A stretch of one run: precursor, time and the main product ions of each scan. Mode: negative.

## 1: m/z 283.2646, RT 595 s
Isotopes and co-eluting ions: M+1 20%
Ion m/z	Rel. Int.
210.1959	1
283.2648	100

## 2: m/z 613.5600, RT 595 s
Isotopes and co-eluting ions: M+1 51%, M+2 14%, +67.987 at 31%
Ion m/z	Rel. Int.
283.2647	100
284.2676	24
533.3475	3
534.3611	4

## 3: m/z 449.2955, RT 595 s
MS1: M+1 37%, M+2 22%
Ion m/z	Rel. Int.
363.1843	100
364.1918	32
405.2848	12
433.2658	61

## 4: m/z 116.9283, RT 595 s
Ion m/z	Rel. Int.
100.9272	39
116.9290	100

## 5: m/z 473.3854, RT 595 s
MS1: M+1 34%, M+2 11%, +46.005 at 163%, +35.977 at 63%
Ion m/z	Rel. Int.
473.3855	100

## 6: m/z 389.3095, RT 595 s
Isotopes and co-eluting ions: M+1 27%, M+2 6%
Ion m/z	Rel. Int.
329.2886	100

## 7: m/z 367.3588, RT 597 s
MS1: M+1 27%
Ion m/z	Rel. Int.
306.1982	9
367.3584	100

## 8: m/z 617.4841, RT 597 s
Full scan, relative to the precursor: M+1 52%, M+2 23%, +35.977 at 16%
Ion m/z	Rel. Int.
283.2657	15
284.2707	19
285.2725	12
363.1848	89
364.1857	29
531.3754	100
532.3766	34
533.3717	12
601.4497	67
602.4582	28
603.4504	10
617.4854	34

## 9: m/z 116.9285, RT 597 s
Ion m/z	Rel. Int.
100.9260	100
116.9285	91

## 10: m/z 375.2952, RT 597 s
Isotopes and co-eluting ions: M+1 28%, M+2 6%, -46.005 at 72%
Ion m/z	Rel. Int.
276.8787	100

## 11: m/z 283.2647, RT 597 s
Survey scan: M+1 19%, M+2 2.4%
Ion m/z	Rel. Int.
221.0670	2
283.2650	100

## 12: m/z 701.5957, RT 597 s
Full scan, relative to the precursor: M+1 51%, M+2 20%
Ion m/z	Rel. Int.
312.2902	8
313.2949	3
476.2711	4
641.5731	100
642.5760	42
643.5781	12

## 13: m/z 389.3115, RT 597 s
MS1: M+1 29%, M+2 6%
Ion m/z	Rel. Int.
329.2891	100

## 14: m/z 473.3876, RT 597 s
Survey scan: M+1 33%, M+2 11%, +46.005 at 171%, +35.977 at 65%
Ion m/z	Rel. Int.
387.2737	11
457.3506	11
458.3592	12
473.3861	100

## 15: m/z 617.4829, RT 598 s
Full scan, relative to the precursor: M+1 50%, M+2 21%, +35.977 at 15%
Ion m/z	Rel. Int.
126.9056	13
283.2629	17
286.2724	9
363.1846	62
364.1854	30
531.3749	100
532.3773	23
533.3647	12
601.4544	57
602.4576	24
603.4514	10
617.4841	22

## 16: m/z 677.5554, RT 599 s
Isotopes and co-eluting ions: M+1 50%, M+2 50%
Ion m/z	Rel. Int.
126.9047	100
617.4820	86

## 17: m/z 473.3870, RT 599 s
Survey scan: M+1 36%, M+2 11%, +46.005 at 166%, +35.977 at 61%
Ion m/z	Rel. Int.
387.2771	12
457.3503	12
459.3525	10
473.3866	100

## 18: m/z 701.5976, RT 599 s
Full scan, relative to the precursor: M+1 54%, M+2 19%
Ion m/z	Rel. Int.
312.2921	6
516.2866	3
641.5731	100
642.5773	46
643.5744	12

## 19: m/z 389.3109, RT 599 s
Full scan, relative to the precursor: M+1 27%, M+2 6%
Ion m/z	Rel. Int.
329.2902	100

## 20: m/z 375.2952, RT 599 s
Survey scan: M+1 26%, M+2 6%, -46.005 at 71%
Ion m/z	Rel. Int.
243.1763	100

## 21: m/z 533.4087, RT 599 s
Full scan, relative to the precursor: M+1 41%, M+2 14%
Ion m/z	Rel. Int.
219.0855	2
473.3853	100
474.3882	29
475.3850	10

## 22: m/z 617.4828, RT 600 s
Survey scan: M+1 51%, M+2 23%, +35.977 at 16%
Ion m/z	Rel. Int.
126.9065	13
284.2676	14
363.1836	100
364.1886	47
531.3712	76
532.3766	43
533.3714	12
601.4116	11
601.4514	61
602.4265	10
602.4576	32
603.4545	10
617.4839	35

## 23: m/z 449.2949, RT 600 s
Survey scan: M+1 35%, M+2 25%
Ion m/z	Rel. Int.
363.1829	100
363.2161	6
364.1894	12
433.2634	29
434.2670	23
435.2666	7

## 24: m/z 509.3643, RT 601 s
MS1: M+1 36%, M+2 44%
Ion m/z	Rel. Int.
363.1815	100
433.2692	100

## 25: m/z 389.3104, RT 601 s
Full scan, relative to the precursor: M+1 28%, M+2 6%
Ion m/z	Rel. Int.
123.0452	97
329.2888	100

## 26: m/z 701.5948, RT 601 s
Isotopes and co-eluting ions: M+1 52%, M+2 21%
Ion m/z	Rel. Int.
312.2925	8
367.3604	2
641.5726	100
642.5753	49
643.5780	18

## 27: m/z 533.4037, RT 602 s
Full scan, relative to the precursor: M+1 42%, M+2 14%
Ion m/z	Rel. Int.
126.9044	3
387.2783	2
473.3854	100
474.3877	41
475.3867	9

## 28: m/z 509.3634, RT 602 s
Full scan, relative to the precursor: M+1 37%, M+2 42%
Ion m/z	Rel. Int.
363.1812	100

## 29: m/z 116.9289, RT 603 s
Ion m/z	Rel. Int.
100.9268	38
116.9291	100

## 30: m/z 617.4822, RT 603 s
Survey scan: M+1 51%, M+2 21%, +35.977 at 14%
Ion m/z	Rel. Int.
363.1863	100
364.1833	32
531.3740	54
532.3743	35
601.4523	70
602.4517	33
603.4405	14
617.4835	32

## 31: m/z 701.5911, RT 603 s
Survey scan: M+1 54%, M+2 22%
Ion m/z	Rel. Int.
312.2926	9
313.2924	3
641.5746	100
642.5757	41
643.5768	13

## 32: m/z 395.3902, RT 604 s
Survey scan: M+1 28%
Ion m/z	Rel. Int.
395.3883	100

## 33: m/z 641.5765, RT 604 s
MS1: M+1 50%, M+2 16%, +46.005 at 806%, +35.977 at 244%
Ion m/z	Rel. Int.
161.1024	34
641.5739	100

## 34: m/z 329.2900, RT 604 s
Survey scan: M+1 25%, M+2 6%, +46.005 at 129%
Ion m/z	Rel. Int.
283.2593	6
295.2481	2
311.2773	9
313.2574	11
314.2611	5
329.2882	100

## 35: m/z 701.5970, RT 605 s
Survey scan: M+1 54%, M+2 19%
Ion m/z	Rel. Int.
312.2924	5
641.5737	100
642.5753	52
643.5757	11

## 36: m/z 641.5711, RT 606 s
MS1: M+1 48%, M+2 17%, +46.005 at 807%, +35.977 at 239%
Ion m/z	Rel. Int.
161.1012	35
641.5700	100

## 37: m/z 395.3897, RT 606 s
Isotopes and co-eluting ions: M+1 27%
Ion m/z	Rel. Int.
395.3904	100

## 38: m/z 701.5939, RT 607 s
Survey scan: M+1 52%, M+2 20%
Ion m/z	Rel. Int.
312.2917	4
641.5723	100
642.5751	58
643.5759	13

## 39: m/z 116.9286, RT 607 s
Ion m/z	Rel. Int.
100.9262	48
116.9282	100

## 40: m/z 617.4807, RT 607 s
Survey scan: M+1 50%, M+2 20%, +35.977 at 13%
Ion m/z	Rel. Int.
363.1849	92
364.1880	33
531.3737	83
532.3737	22
601.4518	100
602.4548	35
603.4470	18
617.4853	54

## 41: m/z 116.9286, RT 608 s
Ion m/z	Rel. Int.
100.9257	21
116.9284	100

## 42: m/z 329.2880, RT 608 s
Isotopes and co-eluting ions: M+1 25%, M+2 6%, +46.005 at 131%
Ion m/z	Rel. Int.
269.2497	2
283.2660	8
311.2792	11
312.2827	4
313.2542	10
329.2888	100

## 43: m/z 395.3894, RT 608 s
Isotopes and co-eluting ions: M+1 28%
Ion m/z	Rel. Int.
395.3875	100

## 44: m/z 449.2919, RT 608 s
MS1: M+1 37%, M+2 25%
Ion m/z	Rel. Int.
363.1853	100
364.1819	20
365.1836	15
381.1931	9
433.2635	59
434.2646	25
435.2583	7

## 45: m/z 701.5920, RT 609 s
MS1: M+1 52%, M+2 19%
Ion m/z	Rel. Int.
312.2930	5
313.2932	3
641.5728	100
642.5771	51
643.5792	12

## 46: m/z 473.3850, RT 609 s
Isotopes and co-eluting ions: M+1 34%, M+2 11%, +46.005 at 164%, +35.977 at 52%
Ion m/z	Rel. Int.
219.0880	15
457.3532	13
473.3854	100

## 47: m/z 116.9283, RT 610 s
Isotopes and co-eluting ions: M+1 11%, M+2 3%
Ion m/z	Rel. Int.
100.9260	53
116.9285	100

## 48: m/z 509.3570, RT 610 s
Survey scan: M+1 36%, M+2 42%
Ion m/z	Rel. Int.
363.1843	100

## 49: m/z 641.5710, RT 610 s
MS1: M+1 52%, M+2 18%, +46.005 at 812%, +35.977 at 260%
Ion m/z	Rel. Int.
161.0988	14
641.5738	100

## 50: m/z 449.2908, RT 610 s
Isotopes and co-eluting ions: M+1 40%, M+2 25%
Ion m/z	Rel. Int.
363.1846	100
364.1896	41
365.1842	14
433.2635	58
434.2651	22
435.2561	18

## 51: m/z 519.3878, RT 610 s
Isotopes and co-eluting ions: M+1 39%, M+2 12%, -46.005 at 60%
Ion m/z	Rel. Int.
473.3533	4
473.3851	100
474.3870	32
475.3831	9

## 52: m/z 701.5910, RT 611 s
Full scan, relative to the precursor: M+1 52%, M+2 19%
Ion m/z	Rel. Int.
312.2929	7
641.5719	100
642.5760	46
643.5715	13

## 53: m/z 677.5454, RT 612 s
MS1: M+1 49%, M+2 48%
Ion m/z	Rel. Int.
126.9040	100
531.3704	62
618.4852	45

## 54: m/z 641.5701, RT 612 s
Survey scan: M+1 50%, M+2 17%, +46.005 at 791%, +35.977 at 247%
Ion m/z	Rel. Int.
161.1027	44
641.5738	100

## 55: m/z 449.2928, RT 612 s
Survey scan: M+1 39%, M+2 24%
Ion m/z	Rel. Int.
115.0391	9
363.1844	100
363.3244	11
364.1888	16
365.1802	12
381.1928	9
433.2624	72
434.2643	48

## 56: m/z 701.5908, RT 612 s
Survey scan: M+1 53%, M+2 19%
Ion m/z	Rel. Int.
312.2902	6
641.5720	100
642.5744	49
643.5747	13

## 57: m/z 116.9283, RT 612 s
Ion m/z	Rel. Int.
100.9262	55
116.9279	100

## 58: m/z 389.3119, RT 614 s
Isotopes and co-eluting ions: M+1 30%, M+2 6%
Ion m/z	Rel. Int.
329.2593	26
329.2887	100

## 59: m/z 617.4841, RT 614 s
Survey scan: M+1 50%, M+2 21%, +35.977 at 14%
Ion m/z	Rel. Int.
126.9054	8
283.2666	9
285.2715	12
363.1850	95
364.1861	19
365.1825	10
531.3707	100
532.3723	38
533.3717	10
601.4507	77
602.4539	43
603.4520	12
617.4857	43

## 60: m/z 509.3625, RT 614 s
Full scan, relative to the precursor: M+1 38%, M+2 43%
Ion m/z	Rel. Int.
363.1836	100

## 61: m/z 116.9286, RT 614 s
Ion m/z	Rel. Int.
100.9262	30
116.9283	100

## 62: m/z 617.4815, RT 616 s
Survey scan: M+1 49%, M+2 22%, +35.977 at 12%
Ion m/z	Rel. Int.
295.0920	5
327.0410	5
363.1840	100
364.1906	13
365.1901	5
531.3742	69
532.3801	13
601.4525	75
602.4531	13
603.4450	7
603.4631	10
617.4772	19

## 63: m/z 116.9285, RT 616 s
Ion m/z	Rel. Int.
100.9257	51
116.9284	100

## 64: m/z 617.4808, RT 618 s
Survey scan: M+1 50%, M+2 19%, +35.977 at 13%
Ion m/z	Rel. Int.
283.2657	8
311.2892	10
363.1843	79
364.1850	42
381.1935	9
531.3713	92
532.3756	40
533.3757	10
601.3846	10
601.4498	100
602.4519	44
617.4800	42

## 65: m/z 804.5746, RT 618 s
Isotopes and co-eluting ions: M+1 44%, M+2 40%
Ion m/z	Rel. Int.
126.9031	13
134.8943	14
473.3785	11
804.5776	100

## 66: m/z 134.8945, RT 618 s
Ion m/z	Rel. Int.
100.9270	11
134.8940	100

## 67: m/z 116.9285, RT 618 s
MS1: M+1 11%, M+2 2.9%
Ion m/z	Rel. Int.
100.9253	43
116.9286	100

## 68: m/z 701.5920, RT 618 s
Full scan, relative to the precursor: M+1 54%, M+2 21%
Ion m/z	Rel. Int.
312.2912	8
313.2913	2
476.2710	2
496.2827	2
641.5728	100
642.5755	55
643.5797	12

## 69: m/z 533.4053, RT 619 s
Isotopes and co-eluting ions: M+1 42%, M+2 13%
Ion m/z	Rel. Int.
473.3846	100
474.3888	39
475.3877	7

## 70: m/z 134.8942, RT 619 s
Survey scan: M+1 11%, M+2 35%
Ion m/z	Rel. Int.
134.8946	100

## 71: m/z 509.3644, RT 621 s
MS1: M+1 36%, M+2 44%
Ion m/z	Rel. Int.
365.1853	100

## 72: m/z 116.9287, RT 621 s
Ion m/z	Rel. Int.
100.9267	44
116.9287	100

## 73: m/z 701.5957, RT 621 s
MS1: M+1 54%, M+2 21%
Ion m/z	Rel. Int.
312.2906	6
641.5738	100
642.5759	42
643.5775	13

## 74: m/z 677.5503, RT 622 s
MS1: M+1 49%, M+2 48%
Ion m/z	Rel. Int.
126.9053	100

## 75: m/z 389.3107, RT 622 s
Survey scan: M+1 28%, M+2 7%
Ion m/z	Rel. Int.
329.2906	100
330.2901	25

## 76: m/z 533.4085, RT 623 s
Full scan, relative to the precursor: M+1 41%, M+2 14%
Ion m/z	Rel. Int.
457.3542	2
473.3849	100
474.3874	32
475.3893	9

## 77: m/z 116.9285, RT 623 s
Ion m/z	Rel. Int.
100.9256	50
116.9284	100

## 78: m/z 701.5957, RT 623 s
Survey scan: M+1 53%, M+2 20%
Ion m/z	Rel. Int.
312.2918	6
313.2946	4
641.5725	100
642.5754	51
643.5748	15

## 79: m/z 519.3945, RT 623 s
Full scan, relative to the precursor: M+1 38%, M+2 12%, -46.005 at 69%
Ion m/z	Rel. Int.
219.0888	8
473.3859	100
474.3862	45
475.3796	15

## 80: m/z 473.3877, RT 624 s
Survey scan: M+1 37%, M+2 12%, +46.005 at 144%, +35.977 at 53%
Ion m/z	Rel. Int.
203.0512	7
219.0889	7
221.0821	7
457.3575	7
458.3537	8
473.3853	100

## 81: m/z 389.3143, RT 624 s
Ion m/z	Rel. Int.
329.2874	100
330.2862	43

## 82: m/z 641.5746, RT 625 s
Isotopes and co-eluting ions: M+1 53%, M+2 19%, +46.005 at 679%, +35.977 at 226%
Ion m/z	Rel. Int.
255.2329	7
641.5739	100

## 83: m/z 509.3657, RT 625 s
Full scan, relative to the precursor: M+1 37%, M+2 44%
Ion m/z	Rel. Int.
363.1878	100

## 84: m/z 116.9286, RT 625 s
Ion m/z	Rel. Int.
100.9255	35
116.9285	100

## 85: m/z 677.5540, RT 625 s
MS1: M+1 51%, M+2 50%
Ion m/z	Rel. Int.
617.2769	100

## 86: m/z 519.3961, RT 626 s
Ion m/z	Rel. Int.
473.3853	100
474.3881	45
475.3833	9

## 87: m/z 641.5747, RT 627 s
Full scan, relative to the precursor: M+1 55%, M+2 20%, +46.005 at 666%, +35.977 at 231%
Ion m/z	Rel. Int.
161.1001	35
641.5754	100

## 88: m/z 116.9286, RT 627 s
Ion m/z	Rel. Int.
100.9263	41
116.9291	100

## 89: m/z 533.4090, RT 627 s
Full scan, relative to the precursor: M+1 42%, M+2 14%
Ion m/z	Rel. Int.
219.0872	2
473.3853	100
474.3879	39
475.3821	9

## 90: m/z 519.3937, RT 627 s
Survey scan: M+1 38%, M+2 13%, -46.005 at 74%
Ion m/z	Rel. Int.
111.0426	6
331.2904	7
473.3857	100
474.3874	38
475.3898	9
476.3840	6

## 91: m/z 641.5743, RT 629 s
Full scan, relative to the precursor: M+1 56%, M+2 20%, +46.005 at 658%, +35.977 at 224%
Ion m/z	Rel. Int.
641.5749	100

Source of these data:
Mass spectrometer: Bruker timsTOF
This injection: run type: blank
Data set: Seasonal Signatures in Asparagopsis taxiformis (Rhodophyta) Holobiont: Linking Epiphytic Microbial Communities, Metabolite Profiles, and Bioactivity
